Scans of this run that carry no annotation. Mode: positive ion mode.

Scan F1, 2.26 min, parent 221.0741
|| m/e || I ||
|| 83.0236 || 75 ||
|| 99.0954 || 91 ||
|| 123.1009 || 53 ||
|| 131.0161 || 43 ||
|| 133.0188 || 51 ||
|| 135.0617 || 48 ||
|| 136.1461 || 48 ||
|| 137.0834 || 121 ||
|| 151.1006 || 46 ||
|| 161.0806 || 999 ||
|| 161.9181 || 111 ||
|| 163.1080 || 189 ||
|| 165.2048 || 42 ||
|| 176.0249 || 267 ||
|| 177.1772 || 83 ||
|| 178.1978 || 22 ||
|| 180.0116 || 312 ||
|| 193.1940 || 73 ||
|| 203.1648 || 712 ||
|| 203.8781 || 99 ||

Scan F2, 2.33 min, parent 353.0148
|| m/e || I ||
|| 95.0385 || 128 ||
|| 111.0319 || 83 ||
|| 113.0280 || 107 ||
|| 123.0723 || 85 ||
|| 151.0210 || 230 ||
|| 191.1555 || 114 ||
|| 196.1385 || 96 ||
|| 253.2972 || 188 ||
|| 261.3097 || 101 ||
|| 286.8990 || 113 ||
|| 289.1871 || 132 ||
|| 290.2112 || 245 ||
|| 293.1255 || 144 ||
|| 294.2747 || 77 ||
|| 308.0783 || 108 ||
|| 309.2520 || 167 ||
|| 311.7591 || 204 ||
|| 317.3365 || 541 ||
|| 324.2919 || 75 ||
|| 334.3617 || 240 ||
|| 335.2791 || 999 ||
|| 336.4114 || 71 ||

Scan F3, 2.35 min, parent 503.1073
|| m/e || I ||
|| 122.8673 || 67 ||
|| 131.1458 || 56 ||
|| 168.9882 || 81 ||
|| 181.0994 || 64 ||
|| 221.0443 || 177 ||
|| 281.1298 || 999 ||
|| 299.1179 || 127 ||
|| 341.2162 || 166 ||
|| 375.3480 || 75 ||
|| 400.1563 || 54 ||
|| 415.1852 || 300 ||
|| 417.0722 || 81 ||
|| 438.3869 || 68 ||
|| 439.4323 || 63 ||
|| 440.3734 || 126 ||
|| 441.2412 || 95 ||
|| 442.1894 || 68 ||
|| 458.1702 || 277 ||
|| 459.2583 || 95 ||
|| 461.4779 || 113 ||
|| 485.4715 || 173 ||
|| 486.4210 || 160 ||

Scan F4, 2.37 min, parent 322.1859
|| m/e || I ||
|| 96.9709 || 18 ||
|| 122.9993 || 25 ||
|| 125.1645 || 31 ||
|| 159.2068 || 39 ||
|| 166.9077 || 39 ||
|| 181.1579 || 21 ||
|| 233.8705 || 17 ||
|| 246.1208 || 18 ||
|| 248.8749 || 18 ||
|| 259.1433 || 19 ||
|| 260.2324 || 22 ||
|| 262.2404 || 31 ||
|| 262.9508 || 31 ||
|| 263.7887 || 37 ||
|| 265.1145 || 35 ||
|| 266.3340 || 20 ||
|| 277.0936 || 999 ||
|| 278.0175 || 56 ||
|| 280.9344 || 46 ||
|| 286.2300 || 62 ||
|| 304.3015 || 178 ||
|| 305.1399 || 102 ||

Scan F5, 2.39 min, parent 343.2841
|| m/e || I ||
|| 101.0571 || 232 ||
|| 113.0797 || 131 ||
|| 115.0724 || 164 ||
|| 119.0721 || 297 ||
|| 167.0564 || 124 ||
|| 171.0928 || 123 ||
|| 223.0860 || 137 ||
|| 231.2253 || 902 ||
|| 243.0819 || 642 ||
|| 259.2338 || 237 ||
|| 269.2872 || 137 ||
|| 277.2759 || 121 ||
|| 284.1459 || 124 ||
|| 285.0014 || 189 ||
|| 298.2438 || 999 ||
|| 299.0729 || 258 ||
|| 301.1400 || 438 ||
|| 301.9705 || 412 ||
|| 315.3414 || 143 ||
|| 325.2335 || 757 ||
|| 326.1454 || 276 ||
|| 327.0785 || 303 ||

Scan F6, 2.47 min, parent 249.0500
|| m/e || I ||
|| 118.0767 || 12 ||
|| 145.0066 || 12 ||
|| 145.0265 || 15 ||
|| 159.0222 || 99 ||
|| 161.0016 || 36 ||
|| 161.0383 || 21 ||
|| 161.0953 || 26 ||
|| 163.0160 || 12 ||
|| 173.0121 || 42 ||
|| 187.0175 || 40 ||
|| 189.0328 || 35 ||
|| 189.0527 || 15 ||
|| 203.0116 || 236 ||
|| 205.0275 || 999 ||
|| 206.0292 || 52 ||
|| 207.0629 || 44 ||
|| 231.1361 || 14 ||
|| 231.1758 || 12 ||

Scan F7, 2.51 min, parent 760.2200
|| m/e || I ||
|| 267.1068 || 59 ||
|| 281.0115 || 683 ||
|| 282.0060 || 367 ||
|| 283.0743 || 282 ||
|| 295.0930 || 64 ||
|| 299.2209 || 79 ||
|| 341.0514 || 60 ||
|| 343.0447 || 65 ||
|| 355.1692 || 87 ||
|| 356.2112 || 79 ||
|| 415.0923 || 65 ||
|| 415.9744 || 134 ||
|| 429.1063 || 257 ||
|| 430.1209 || 88 ||
|| 431.0485 || 325 ||
|| 445.3042 || 85 ||
|| 503.1854 || 356 ||
|| 504.1748 || 196 ||
|| 505.0861 || 999 ||
|| 575.6268 || 86 ||
|| 715.6920 || 53 ||
|| 742.8011 || 52 ||

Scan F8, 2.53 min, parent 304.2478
|| m/e || I ||
|| 69.0958 || 95 ||
|| 203.0212 || 55 ||
|| 207.0878 || 77 ||
|| 218.0208 || 51 ||
|| 225.1863 || 64 ||
|| 227.1119 || 72 ||
|| 232.0292 || 82 ||
|| 241.1738 || 469 ||
|| 242.2758 || 102 ||
|| 244.0153 || 36 ||
|| 244.9930 || 46 ||
|| 247.2620 || 35 ||
|| 249.1689 || 103 ||
|| 259.2043 || 184 ||
|| 259.8609 || 205 ||
|| 262.1908 || 249 ||
|| 263.1304 || 288 ||
|| 263.9142 || 47 ||
|| 268.1959 || 63 ||
|| 269.2916 || 145 ||
|| 286.1992 || 380 ||
|| 287.1382 || 999 ||

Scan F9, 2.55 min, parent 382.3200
|| m/e || I ||
|| 103.1281 || 999 ||
|| 109.0964 || 158 ||
|| 151.0423 || 87 ||
|| 171.0187 || 80 ||
|| 175.1313 || 350 ||
|| 191.1097 || 73 ||
|| 219.1815 || 107 ||
|| 231.1308 || 96 ||
|| 253.1876 || 113 ||
|| 270.2999 || 64 ||
|| 301.1509 || 79 ||
|| 309.1029 || 94 ||
|| 319.2607 || 264 ||
|| 337.2970 || 587 ||
|| 338.1476 || 238 ||
|| 339.2763 || 75 ||
|| 341.7812 || 61 ||
|| 346.3062 || 112 ||
|| 354.4002 || 62 ||
|| 364.3667 || 564 ||
|| 365.4404 || 443 ||
|| 366.2159 || 205 ||

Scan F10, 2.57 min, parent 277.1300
|| m/e || I ||
|| 173.1188 || 54 ||
|| 189.1880 || 53 ||
|| 191.1022 || 122 ||
|| 193.1706 || 44 ||
|| 199.1464 || 65 ||
|| 203.1635 || 999 ||
|| 205.1763 || 130 ||
|| 206.0277 || 329 ||
|| 213.1424 || 46 ||
|| 217.1915 || 40 ||
|| 219.1083 || 117 ||
|| 221.2373 || 134 ||
|| 230.9731 || 204 ||
|| 231.8193 || 122 ||
|| 233.1344 || 116 ||
|| 234.1142 || 56 ||
|| 235.0506 || 128 ||
|| 235.9919 || 128 ||
|| 236.9246 || 37 ||
|| 241.2576 || 65 ||
|| 249.2723 || 79 ||
|| 259.2733 || 412 ||

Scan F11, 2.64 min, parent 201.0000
|| m/e || I ||
|| 100.9567 || 58 ||
|| 111.0440 || 16 ||
|| 113.0601 || 16 ||
|| 114.0546 || 12 ||
|| 114.1149 || 12 ||
|| 115.9803 || 41 ||
|| 118.9672 || 113 ||
|| 125.9724 || 20 ||
|| 133.9908 || 55 ||
|| 136.9542 || 30 ||
|| 139.9878 || 15 ||
|| 140.9955 || 24 ||
|| 142.0034 || 119 ||
|| 157.0269 || 316 ||
|| 159.0061 || 90 ||
|| 159.9699 || 999 ||
|| 160.0132 || 70 ||
|| 170.0094 || 31 ||
|| 173.9933 || 39 ||
|| 175.0373 || 20 ||
|| 177.9803 || 257 ||
|| 185.0328 || 44 ||

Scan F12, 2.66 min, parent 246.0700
|| m/e || I ||
|| 158.0219 || 76 ||
|| 186.0534 || 139 ||
|| 201.0166 || 92 ||
|| 203.0322 || 999 ||

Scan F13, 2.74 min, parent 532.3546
|| m/e || I ||
|| 319.1094 || 46 ||
|| 375.1722 || 999 ||
|| 431.2347 || 790 ||
|| 487.2972 || 280 ||
|| 532.3550 || 48 ||

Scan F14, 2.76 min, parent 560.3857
|| m/e || I ||
|| 239.0822 || 176 ||
|| 305.3350 || 206 ||
|| 314.3669 || 227 ||
|| 319.2646 || 180 ||
|| 377.2803 || 186 ||
|| 387.1073 || 194 ||
|| 403.4090 || 800 ||
|| 446.2334 || 207 ||
|| 479.2533 || 570 ||
|| 486.2999 || 379 ||
|| 487.3416 || 359 ||
|| 497.3021 || 874 ||
|| 504.2715 || 237 ||
|| 515.4008 || 999 ||
|| 522.2030 || 292 ||
|| 524.2789 || 419 ||
|| 525.4366 || 282 ||
|| 528.3774 || 334 ||
|| 532.2304 || 183 ||
|| 542.3855 || 874 ||
|| 543.0146 || 466 ||
|| 546.3589 || 315 ||

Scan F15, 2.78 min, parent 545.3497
|| m/e || I ||
|| 326.2823 || 64 ||
|| 373.2707 || 77 ||
|| 380.2216 || 70 ||
|| 388.2599 || 103 ||
|| 392.3436 || 80 ||
|| 404.3803 || 60 ||
|| 420.3089 || 298 ||
|| 429.3035 || 74 ||
|| 441.0770 || 70 ||
|| 464.3958 || 386 ||
|| 465.3668 || 60 ||
|| 481.3270 || 93 ||
|| 482.4597 || 203 ||
|| 489.2081 || 125 ||
|| 499.1315 || 170 ||
|| 500.3056 || 999 ||
|| 503.3415 || 160 ||
|| 510.3380 || 64 ||
|| 513.2296 || 253 ||
|| 527.2006 || 762 ||
|| 527.8382 || 170 ||
|| 536.0789 || 52 ||

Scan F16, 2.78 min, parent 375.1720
|| m/e || I ||
|| 263.0469 || 999 ||
|| 319.1096 || 868 ||
|| 375.1726 || 199 ||

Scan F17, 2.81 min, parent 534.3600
|| m/e || I ||
|| 431.2502 || 19 ||
|| 432.2658 || 97 ||
|| 433.2652 || 179 ||
|| 487.5469 || 20 ||
|| 488.3611 || 297 ||
|| 489.3087 || 999 ||
|| 490.0032 || 54 ||

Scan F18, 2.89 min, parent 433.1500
|| m/e || I ||
|| 147.0885 || 16 ||
|| 159.1039 || 25 ||
|| 187.0893 || 18 ||
|| 189.2243 || 14 ||
|| 192.9816 || 12 ||
|| 215.1060 || 88 ||
|| 223.0113 || 88 ||
|| 226.9361 || 14 ||
|| 244.9877 || 130 ||
|| 271.1910 || 29 ||
|| 279.0602 || 260 ||
|| 321.0096 || 335 ||
|| 335.1484 || 157 ||
|| 369.2750 || 10 ||
|| 375.2094 || 23 ||
|| 376.2030 || 123 ||
|| 377.0952 || 999 ||
|| 415.3104 || 35 ||
|| 416.2498 || 12 ||
|| 424.9043 || 18 ||

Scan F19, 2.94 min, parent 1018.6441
|| m/e || I ||
|| 314.0283 || 106 ||
|| 533.1970 || 551 ||
|| 535.1813 || 236 ||
|| 555.1398 || 105 ||
|| 569.2859 || 226 ||
|| 570.5282 || 129 ||
|| 571.1575 || 104 ||
|| 578.4960 || 106 ||
|| 587.4781 || 120 ||
|| 602.5695 || 108 ||
|| 891.7356 || 113 ||
|| 916.4226 || 178 ||
|| 919.7107 || 116 ||
|| 938.4851 || 274 ||
|| 944.0697 || 154 ||
|| 955.9076 || 139 ||
|| 963.4888 || 132 ||
|| 978.0065 || 159 ||
|| 986.5764 || 135 ||
|| 997.3540 || 206 ||
|| 1000.5142 || 999 ||
|| 1001.5239 || 752 ||

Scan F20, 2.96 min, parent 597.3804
|| m/e || I ||
|| 313.1603 || 192 ||
|| 369.3251 || 74 ||
|| 391.0907 || 93 ||
|| 443.1964 || 438 ||
|| 456.3841 || 93 ||
|| 481.2319 || 128 ||
|| 499.2895 || 104 ||
|| 505.2592 || 406 ||
|| 517.1364 || 74 ||
|| 523.2460 || 150 ||
|| 524.2210 || 121 ||
|| 526.0522 || 83 ||
|| 534.3783 || 276 ||
|| 537.4829 || 91 ||
|| 541.2476 || 494 ||
|| 552.1513 || 281 ||
|| 553.2181 || 253 ||
|| 561.3575 || 123 ||
|| 565.2148 || 84 ||
|| 579.2799 || 999 ||
|| 580.2911 || 280 ||
|| 589.1409 || 110 ||

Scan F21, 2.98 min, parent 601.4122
|| m/e || I ||
|| 341.3829 || 104 ||
|| 359.3335 || 102 ||
|| 439.3595 || 94 ||
|| 452.7058 || 128 ||
|| 465.1420 || 699 ||
|| 468.4221 || 74 ||
|| 474.8887 || 109 ||
|| 486.7778 || 129 ||
|| 487.5122 || 207 ||
|| 488.3938 || 102 ||
|| 503.2105 || 81 ||
|| 509.0489 || 141 ||
|| 520.4400 || 217 ||
|| 538.3624 || 215 ||
|| 544.4791 || 177 ||
|| 545.2389 || 531 ||
|| 556.3630 || 308 ||
|| 566.3336 || 104 ||
|| 569.2842 || 83 ||
|| 583.3334 || 999 ||
|| 584.3891 || 643 ||
|| 586.3801 || 132 ||

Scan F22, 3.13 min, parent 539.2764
|| m/e || I ||
|| 154.9247 || 44 ||
|| 211.0444 || 49 ||
|| 229.0956 || 51 ||
|| 269.1234 || 61 ||
|| 282.0976 || 39 ||
|| 283.1422 || 47 ||
|| 293.1626 || 380 ||
|| 311.2142 || 561 ||
|| 367.3081 || 64 ||
|| 385.2048 || 999 ||
|| 386.0656 || 47 ||
|| 465.2472 || 55 ||
|| 476.3652 || 40 ||
|| 479.0391 || 38 ||
|| 493.3091 || 47 ||
|| 494.3722 || 57 ||
|| 495.2408 || 37 ||
|| 498.0773 || 35 ||
|| 503.3039 || 28 ||
|| 506.1228 || 97 ||
|| 521.2341 || 761 ||
|| 522.1911 || 390 ||

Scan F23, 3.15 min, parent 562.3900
|| m/e || I ||
|| 123.0497 || 69 ||
|| 422.7920 || 90 ||
|| 432.2969 || 68 ||
|| 437.3768 || 205 ||
|| 471.3604 || 101 ||
|| 481.3080 || 118 ||
|| 487.3701 || 270 ||
|| 488.3659 || 130 ||
|| 489.3799 || 168 ||
|| 499.2974 || 352 ||
|| 502.2947 || 137 ||
|| 504.3333 || 71 ||
|| 506.2455 || 87 ||
|| 516.3539 || 83 ||
|| 517.2338 || 386 ||
|| 518.2216 || 132 ||
|| 526.3353 || 124 ||
|| 527.3940 || 115 ||
|| 532.3339 || 89 ||
|| 544.3167 || 999 ||
|| 545.2183 || 372 ||
|| 553.5161 || 170 ||

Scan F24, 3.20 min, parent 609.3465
|| m/e || I ||
|| 122.9669 || 38 ||
|| 355.0541 || 19 ||
|| 431.2991 || 62 ||
|| 486.4374 || 29 ||
|| 487.2986 || 999 ||
|| 488.3133 || 20 ||
|| 549.3550 || 12 ||
|| 564.3160 || 16 ||
|| 591.2556 || 107 ||
|| 592.3881 || 155 ||
|| 609.3440 || 49 ||

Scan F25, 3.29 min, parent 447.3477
|| m/e || I ||
|| 85.0360 || 175 ||
|| 99.0709 || 173 ||
|| 141.0520 || 747 ||
|| 148.9038 || 74 ||
|| 289.0387 || 999 ||
|| 307.2211 || 393 ||
|| 311.2147 || 217 ||
|| 352.2374 || 44 ||
|| 373.3869 || 31 ||
|| 374.1131 || 29 ||
|| 384.2617 || 68 ||
|| 387.3180 || 34 ||
|| 391.2732 || 54 ||
|| 402.1539 || 140 ||
|| 411.4187 || 42 ||
|| 412.2908 || 28 ||
|| 415.2247 || 30 ||
|| 429.3376 || 352 ||
|| 430.2677 || 235 ||
|| 431.0971 || 99 ||
|| 438.3222 || 173 ||
|| 439.1953 || 31 ||

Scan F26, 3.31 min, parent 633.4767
|| m/e || I ||
|| 412.1360 || 131 ||
|| 445.2653 || 134 ||
|| 449.2301 || 150 ||
|| 453.3531 || 166 ||
|| 501.2381 || 140 ||
|| 502.3860 || 164 ||
|| 515.4943 || 150 ||
|| 545.5274 || 248 ||
|| 557.2889 || 155 ||
|| 562.4095 || 156 ||
|| 567.3102 || 153 ||
|| 573.3735 || 196 ||
|| 574.3764 || 212 ||
|| 575.2877 || 147 ||
|| 588.4144 || 147 ||
|| 590.3944 || 142 ||
|| 592.3885 || 201 ||
|| 597.6205 || 150 ||
|| 601.3849 || 239 ||
|| 604.4391 || 160 ||
|| 615.3519 || 999 ||
|| 616.3914 || 355 ||

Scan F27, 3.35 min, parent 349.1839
|| m/e || I ||
|| 148.9743 || 144 ||
|| 171.0086 || 251 ||
|| 184.9554 || 87 ||
|| 233.0601 || 257 ||
|| 247.0385 || 246 ||
|| 250.9756 || 133 ||
|| 266.9398 || 999 ||
|| 267.9248 || 121 ||
|| 274.9726 || 94 ||
|| 282.9668 || 702 ||
|| 283.9086 || 85 ||
|| 286.9010 || 154 ||
|| 289.0248 || 86 ||
|| 290.1127 || 144 ||
|| 303.1181 || 117 ||
|| 305.0634 || 302 ||
|| 313.1927 || 133 ||
|| 317.0671 || 229 ||
|| 318.8636 || 92 ||
|| 330.6806 || 85 ||
|| 331.3310 || 369 ||
|| 340.2520 || 311 ||

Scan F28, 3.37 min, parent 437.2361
|| m/e || I ||
|| 272.9674 || 191 ||
|| 300.9710 || 76 ||
|| 304.1771 || 62 ||
|| 306.1680 || 62 ||
|| 317.0040 || 110 ||
|| 322.9972 || 98 ||
|| 337.2452 || 75 ||
|| 339.0710 || 91 ||
|| 349.1071 || 162 ||
|| 354.9072 || 510 ||
|| 377.0503 || 193 ||
|| 379.0659 || 123 ||
|| 391.3554 || 179 ||
|| 392.2528 || 999 ||
|| 393.0834 || 120 ||
|| 405.1002 || 84 ||
|| 418.8157 || 64 ||
|| 419.4178 || 202 ||
|| 422.9511 || 66 ||
|| 428.1709 || 92 ||
|| 429.0977 || 88 ||
|| 437.2347 || 873 ||

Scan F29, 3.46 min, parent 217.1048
|| m/e || I ||
|| 85.0949 || 10 ||
|| 111.0697 || 14 ||
|| 129.0543 || 42 ||
|| 132.9448 || 23 ||
|| 135.1069 || 38 ||
|| 143.9049 || 13 ||
|| 145.1643 || 21 ||
|| 155.1007 || 153 ||
|| 158.9068 || 36 ||
|| 160.9032 || 68 ||
|| 166.1872 || 28 ||
|| 171.8793 || 18 ||
|| 173.0800 || 366 ||
|| 175.9244 || 999 ||
|| 176.8806 || 40 ||
|| 182.1300 || 22 ||
|| 185.1794 || 35 ||
|| 199.0721 || 490 ||
|| 200.0359 || 33 ||
|| 202.9832 || 24 ||

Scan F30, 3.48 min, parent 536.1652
|| m/e || I ||
|| 147.0653 || 37 ||
|| 149.0448 || 561 ||
|| 167.0553 || 98 ||
|| 221.0840 || 117 ||
|| 223.0634 || 99 ||
|| 225.0422 || 36 ||
|| 239.0948 || 60 ||
|| 281.0511 || 785 ||
|| 283.0294 || 11 ||
|| 297.0825 || 14 ||
|| 299.0617 || 999 ||
|| 326.9659 || 67 ||
|| 341.0180 || 112 ||
|| 344.9764 || 221 ||
|| 355.0690 || 24 ||
|| 359.0283 || 150 ||
|| 415.0365 || 443 ||
|| 503.1092 || 24 ||

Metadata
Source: Mus musculus
Acquired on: LTQ Orbitrap Velos
Material: lung
Method: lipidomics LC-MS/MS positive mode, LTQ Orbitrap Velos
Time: 2 days
Dataset: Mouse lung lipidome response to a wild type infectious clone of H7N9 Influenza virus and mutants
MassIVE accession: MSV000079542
